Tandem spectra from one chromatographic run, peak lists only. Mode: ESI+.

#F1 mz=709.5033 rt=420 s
trace (0-5%): 495.272	239.220	137.104	109.071
minor (5-25%): 707.172	539.489	535.469	523.474	313.264	299.246	95.054	83.053
major (25-60%): 538.490
dominant (60-100%): 537.485

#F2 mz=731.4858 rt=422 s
trace (0-5%): 559.465	195.988
minor (5-25%): 731.484	538.488	537.485
dominant (60-100%): 194.983

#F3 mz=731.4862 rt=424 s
minor (5-25%): 731.486	538.488	537.486
dominant (60-100%): 194.983

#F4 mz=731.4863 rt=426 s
minor (5-25%): 731.486	538.487	537.486
dominant (60-100%): 194.983

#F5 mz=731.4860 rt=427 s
minor (5-25%): 731.485	538.489	537.486
dominant (60-100%): 194.983

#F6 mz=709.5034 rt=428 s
trace (0-5%): 125.106	123.090
minor (5-25%): 707.172	663.455	607.393	551.326	539.493	535.467	523.472	495.267	299.247	109.073	95.054
major (25-60%): 538.489
dominant (60-100%): 537.485

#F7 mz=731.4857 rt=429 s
trace (0-5%): 559.472	195.987
minor (5-25%): 731.486	538.489	537.488
dominant (60-100%): 194.983

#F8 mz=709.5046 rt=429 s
trace (0-5%): 664.460	608.402
minor (5-25%): 707.168	663.453	607.394	551.327	539.489	535.469	523.468	495.265	299.247	123.089	109.074	95.055
major (25-60%): 538.488
dominant (60-100%): 537.487

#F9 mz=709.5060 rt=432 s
minor (5-25%): 707.167	663.457	607.389	551.330	539.495	535.469	523.468	495.262	299.246	123.090	95.054
major (25-60%): 538.489
dominant (60-100%): 537.485

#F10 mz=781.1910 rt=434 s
trace (0-5%): 524.471	431.085	373.088	371.093	361.022	360.018	301.048	284.994	281.038	223.048	198.956
minor (5-25%): 523.466	359.017	357.058	356.059	355.060	299.047
dominant (60-100%): 781.192

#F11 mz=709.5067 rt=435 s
trace (0-5%): 536.471	123.089	111.088
minor (5-25%): 707.174	663.453	607.388	552.329	551.327	539.489	535.471	523.468	496.269	495.261	299.245	109.072	95.054
major (25-60%): 538.489
dominant (60-100%): 537.485

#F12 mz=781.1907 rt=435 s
trace (0-5%): 430.083	372.093	371.091	360.023	358.056	301.048	300.050
minor (5-25%): 523.473	431.082	361.016	359.019	357.061	356.061	355.060	299.050	284.996	223.046
dominant (60-100%): 781.191

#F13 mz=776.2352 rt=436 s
minor (5-25%): 446.119	430.083	429.084	372.090	361.018	360.019	341.005	300.052	284.997	281.038	225.025
major (25-60%): 371.093	359.019	357.062	356.061	299.050	223.046
dominant (60-100%): 355.061

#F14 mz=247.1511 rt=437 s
trace (0-5%): 125.063	107.030	83.027
minor (5-25%): 165.091	120.054
major (25-60%): 148.063
dominant (60-100%): 124.060

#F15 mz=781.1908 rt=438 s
trace (0-5%): 607.400	361.017	360.021	359.019	301.049	300.048	225.026	167.032	149.021
minor (5-25%): 523.473	371.092	358.062	357.060	356.061	355.062	299.048	223.048
dominant (60-100%): 781.190

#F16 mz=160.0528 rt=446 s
minor (5-25%): 143.048	142.042	132.054	128.023	118.036	117.030	115.026
major (25-60%): 160.054
dominant (60-100%): 130.039

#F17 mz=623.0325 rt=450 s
trace (0-5%): 395.959	329.947
minor (5-25%): 541.005	475.989	457.978	455.982	415.965	413.970	393.964	353.946	351.953	331.945	290.914	289.932
major (25-60%): 558.015	477.986
dominant (60-100%): 623.033	540.004

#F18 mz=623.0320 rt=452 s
trace (0-5%): 395.960	290.917	287.934	269.924
minor (5-25%): 541.007	475.989	457.976	455.983	415.967	413.970	393.963	351.950	331.944	289.931
major (25-60%): 558.015	477.985
dominant (60-100%): 623.032	540.004

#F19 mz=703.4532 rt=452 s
trace (0-5%): 701.418	603.539	537.492
minor (5-25%): 531.435	509.454
dominant (60-100%): 703.457	194.983

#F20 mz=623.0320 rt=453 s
trace (0-5%): 290.916	125.964
minor (5-25%): 541.009	475.990	457.979	455.983	415.967	413.970	393.964	373.956	353.946	351.951	331.943	289.930
major (25-60%): 558.014	477.984
dominant (60-100%): 623.032	540.003

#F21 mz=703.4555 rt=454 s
trace (0-5%): 355.068
minor (5-25%): 701.405	537.490	535.468	531.439	510.454	509.456	195.986
dominant (60-100%): 703.456	194.983

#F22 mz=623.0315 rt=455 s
trace (0-5%): 457.978	395.959	290.914	287.935
minor (5-25%): 541.005	475.991	455.984	415.966	413.971	393.963	353.946	351.950	331.943	289.932
major (25-60%): 558.015	477.985
dominant (60-100%): 623.033	540.004

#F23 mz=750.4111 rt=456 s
trace (0-5%): 216.966
minor (5-25%): 712.387	198.955
major (25-60%): 711.381	710.387
dominant (60-100%): 709.381

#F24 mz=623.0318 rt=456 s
trace (0-5%): 373.961	333.939	269.927	125.965
minor (5-25%): 541.008	475.989	457.979	455.983	415.965	413.969	393.963	351.953	331.944	289.930
major (25-60%): 558.015	477.985
dominant (60-100%): 623.033	540.004

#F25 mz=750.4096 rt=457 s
trace (0-5%): 713.388	216.967
minor (5-25%): 712.385	198.955
major (25-60%): 710.386
dominant (60-100%): 711.381	709.382

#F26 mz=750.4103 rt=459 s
minor (5-25%): 712.382	198.954
major (25-60%): 711.383	710.385
dominant (60-100%): 709.381

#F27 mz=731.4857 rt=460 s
trace (0-5%): 559.469
minor (5-25%): 731.483	538.492	537.485
dominant (60-100%): 194.983

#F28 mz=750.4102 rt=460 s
minor (5-25%): 712.385	198.955
major (25-60%): 711.381	710.386
dominant (60-100%): 709.383

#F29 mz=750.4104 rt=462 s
minor (5-25%): 712.382	198.955
major (25-60%): 711.383	710.386
dominant (60-100%): 709.381

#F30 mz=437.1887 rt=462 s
trace (0-5%): 123.017
minor (5-25%): 435.216	267.098
dominant (60-100%): 437.187

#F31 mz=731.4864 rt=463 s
trace (0-5%): 195.987
minor (5-25%): 731.486	538.490	537.485
dominant (60-100%): 194.983

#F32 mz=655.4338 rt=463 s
trace (0-5%): 462.292	417.238	255.120
minor (5-25%): 461.292	446.268	445.266
dominant (60-100%): 655.433	460.289

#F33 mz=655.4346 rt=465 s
trace (0-5%): 443.286
minor (5-25%): 446.270	255.120
major (25-60%): 461.294	445.266
dominant (60-100%): 655.434	460.291

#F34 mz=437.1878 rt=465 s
minor (5-25%): 267.097	184.871	90.945
dominant (60-100%): 437.188

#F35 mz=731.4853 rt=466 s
trace (0-5%): 538.492	176.969
minor (5-25%): 731.486	537.487
dominant (60-100%): 194.983

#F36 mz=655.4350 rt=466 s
trace (0-5%): 479.305	478.303	462.295	283.250
minor (5-25%): 446.264
major (25-60%): 461.292	445.266
dominant (60-100%): 655.437	460.290

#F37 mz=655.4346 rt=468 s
trace (0-5%): 478.305	443.292
minor (5-25%): 462.296	446.267	283.252
major (25-60%): 461.293	445.267
dominant (60-100%): 655.433	460.291

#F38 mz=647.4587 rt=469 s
trace (0-5%): 609.422	608.427	592.405	546.464	403.233	235.035	189.142	90.946	80.914
minor (5-25%): 591.401	442.286	441.287	385.222	348.170	347.168	291.100	147.093
dominant (60-100%): 647.459

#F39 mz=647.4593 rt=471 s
trace (0-5%): 645.431	609.412	592.393	591.400	442.289	438.194	403.229	385.222	348.170	293.127	189.148	80.915
minor (5-25%): 608.424	441.286	347.169	291.104	147.092
dominant (60-100%): 647.459

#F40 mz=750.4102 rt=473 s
trace (0-5%): 198.955
minor (5-25%): 712.384
major (25-60%): 711.383	710.385
dominant (60-100%): 709.383

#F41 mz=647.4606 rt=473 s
trace (0-5%): 645.497	609.427	442.294	423.199	385.221	348.171	329.158	292.109	235.036	189.143
minor (5-25%): 608.415	591.393	441.286	403.234	347.168	291.101	147.092
dominant (60-100%): 647.458

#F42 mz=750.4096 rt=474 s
minor (5-25%): 712.386	198.955
major (25-60%): 711.382	710.386
dominant (60-100%): 709.383

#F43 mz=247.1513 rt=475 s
trace (0-5%): 189.092	120.053	83.028
minor (5-25%): 165.090	125.062	107.031
major (25-60%): 148.062
dominant (60-100%): 124.059

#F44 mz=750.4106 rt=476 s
minor (5-25%): 712.386	198.955
major (25-60%): 711.382	710.385
dominant (60-100%): 709.382

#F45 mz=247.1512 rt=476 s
trace (0-5%): 120.053
minor (5-25%): 165.089	125.064	107.032	83.028
major (25-60%): 148.062
dominant (60-100%): 124.059

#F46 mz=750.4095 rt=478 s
minor (5-25%): 712.384	198.955
major (25-60%): 711.382	710.386
dominant (60-100%): 709.382

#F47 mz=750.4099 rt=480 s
trace (0-5%): 283.248
minor (5-25%): 712.385	198.956
major (25-60%): 711.381	710.384
dominant (60-100%): 709.382

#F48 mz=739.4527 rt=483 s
trace (0-5%): 475.239	341.007	226.933	194.982
minor (5-25%): 497.226	437.185	216.972
major (25-60%): 198.955
dominant (60-100%): 739.453

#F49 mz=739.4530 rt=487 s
trace (0-5%): 497.228	475.235	212.993
minor (5-25%): 437.191	226.933	216.966	194.981	176.971
dominant (60-100%): 739.450	198.954

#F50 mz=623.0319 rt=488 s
minor (5-25%): 541.007	457.974	455.982	415.966	413.968	395.963	393.963	373.956	351.952	331.946	329.947	287.939	125.965
major (25-60%): 558.016	477.984	475.987
dominant (60-100%): 623.031	540.004

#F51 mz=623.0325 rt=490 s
trace (0-5%): 457.976	290.914	125.964
minor (5-25%): 541.001	475.987	455.983	415.966	413.967	393.964	351.951	331.944	291.928	289.933	269.924
major (25-60%): 558.017	477.986
dominant (60-100%): 623.031	540.004

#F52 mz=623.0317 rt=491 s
trace (0-5%): 457.975	269.924
minor (5-25%): 541.003	475.989	455.985	415.966	413.969	393.962	353.947	351.950	331.943	329.950	289.930
major (25-60%): 558.015	477.986
dominant (60-100%): 623.032	540.003

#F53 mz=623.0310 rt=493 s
trace (0-5%): 395.961	373.956	353.949
minor (5-25%): 541.008	455.982	415.964	413.968	351.954	331.940	289.930	287.936	274.921
major (25-60%): 558.013	477.983	475.989	393.964
dominant (60-100%): 623.031	540.003

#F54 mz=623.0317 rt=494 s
minor (5-25%): 541.007	475.990	457.981	455.983	415.967	413.971	395.961	351.952	331.944	329.946	311.935	289.931	204.954
major (25-60%): 558.014	477.986	393.966
dominant (60-100%): 623.031	540.004

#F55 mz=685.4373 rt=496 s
trace (0-5%): 311.280
dominant (60-100%): 685.437

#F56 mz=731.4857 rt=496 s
trace (0-5%): 688.451	559.468	226.936	195.988
minor (5-25%): 731.489	686.441	538.491	537.485
major (25-60%): 687.447
dominant (60-100%): 194.983

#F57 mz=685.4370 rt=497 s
dominant (60-100%): 685.437

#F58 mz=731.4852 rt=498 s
minor (5-25%): 731.483	688.446	686.443	538.486	537.487
dominant (60-100%): 687.444	194.983

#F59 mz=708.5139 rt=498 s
trace (0-5%): 705.520	538.489	440.199	200.933
minor (5-25%): 665.463	609.395	537.485	497.263	439.199	158.941
major (25-60%): 664.459	663.455	608.396	552.331	496.268
dominant (60-100%): 607.392	551.326	495.264

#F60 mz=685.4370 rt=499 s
dominant (60-100%): 685.437

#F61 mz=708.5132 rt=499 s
trace (0-5%): 539.482
minor (5-25%): 665.463	609.400	553.328	537.490	497.279	440.204	439.200	226.932	158.938
major (25-60%): 664.459	663.454	608.394	552.330	496.264
dominant (60-100%): 607.389	551.326	495.261

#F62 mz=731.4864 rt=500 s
trace (0-5%): 538.493	195.988	176.969
minor (5-25%): 731.487	688.443	686.441	537.487
dominant (60-100%): 687.445	194.983

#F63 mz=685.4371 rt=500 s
dominant (60-100%): 685.437

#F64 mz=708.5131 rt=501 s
minor (5-25%): 665.457	609.392	553.332	537.487	497.265	439.197	226.937
major (25-60%): 664.456	663.453	608.392	552.330	496.265
dominant (60-100%): 607.390	551.326	495.264

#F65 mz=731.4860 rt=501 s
trace (0-5%): 226.937
minor (5-25%): 731.483	688.447	559.470	538.491	537.485
major (25-60%): 686.438
dominant (60-100%): 687.446	194.983

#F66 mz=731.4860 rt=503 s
trace (0-5%): 731.490
minor (5-25%): 688.445	537.487
major (25-60%): 686.440	194.983
dominant (60-100%): 687.445

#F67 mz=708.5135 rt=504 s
trace (0-5%): 665.466
minor (5-25%): 609.401	553.333	537.482	497.273	440.202	439.198
major (25-60%): 664.457	663.456	608.395	552.329	496.265
dominant (60-100%): 607.391	551.326	495.262

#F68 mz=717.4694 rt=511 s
trace (0-5%): 551.326	375.126	195.988	158.939	134.975	96.059
minor (5-25%): 717.468	607.397	545.448	524.473	523.470	495.255	226.936	176.969
dominant (60-100%): 194.983

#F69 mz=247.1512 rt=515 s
minor (5-25%): 165.092	125.063	107.032	83.027
major (25-60%): 148.063
dominant (60-100%): 124.060

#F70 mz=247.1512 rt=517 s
trace (0-5%): 83.027
minor (5-25%): 165.092	148.063	107.031
dominant (60-100%): 124.060

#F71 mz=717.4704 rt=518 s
trace (0-5%): 255.042	207.943	111.089
minor (5-25%): 717.473	524.468	523.470	226.936	158.942
dominant (60-100%): 194.984

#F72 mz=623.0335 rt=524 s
minor (5-25%): 541.001	475.991	455.981	415.965	413.969	393.961	351.952	331.941	309.943	291.930	290.914	289.928	226.937	158.940
major (25-60%): 558.016	477.984
dominant (60-100%): 623.033	540.003

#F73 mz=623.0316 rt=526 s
trace (0-5%): 395.956	329.948
minor (5-25%): 559.020	541.006	475.992	455.982	415.969	413.970	393.965	351.954	331.948	289.934	248.903	90.946
major (25-60%): 558.016	477.985
dominant (60-100%): 623.031	540.003

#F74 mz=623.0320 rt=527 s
minor (5-25%): 541.009	475.987	457.977	455.985	415.966	413.969	393.959	373.957	353.954	351.951	331.945	290.914	226.933	158.942
major (25-60%): 558.013	477.984
dominant (60-100%): 623.032	540.005

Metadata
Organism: Staphylococcus sp.
MS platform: impact HD
Study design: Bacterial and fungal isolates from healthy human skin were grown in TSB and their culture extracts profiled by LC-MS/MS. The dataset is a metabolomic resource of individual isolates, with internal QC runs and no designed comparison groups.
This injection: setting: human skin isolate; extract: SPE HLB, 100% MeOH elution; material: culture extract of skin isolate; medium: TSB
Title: Human Skin Microbiome Isolates
Keywords: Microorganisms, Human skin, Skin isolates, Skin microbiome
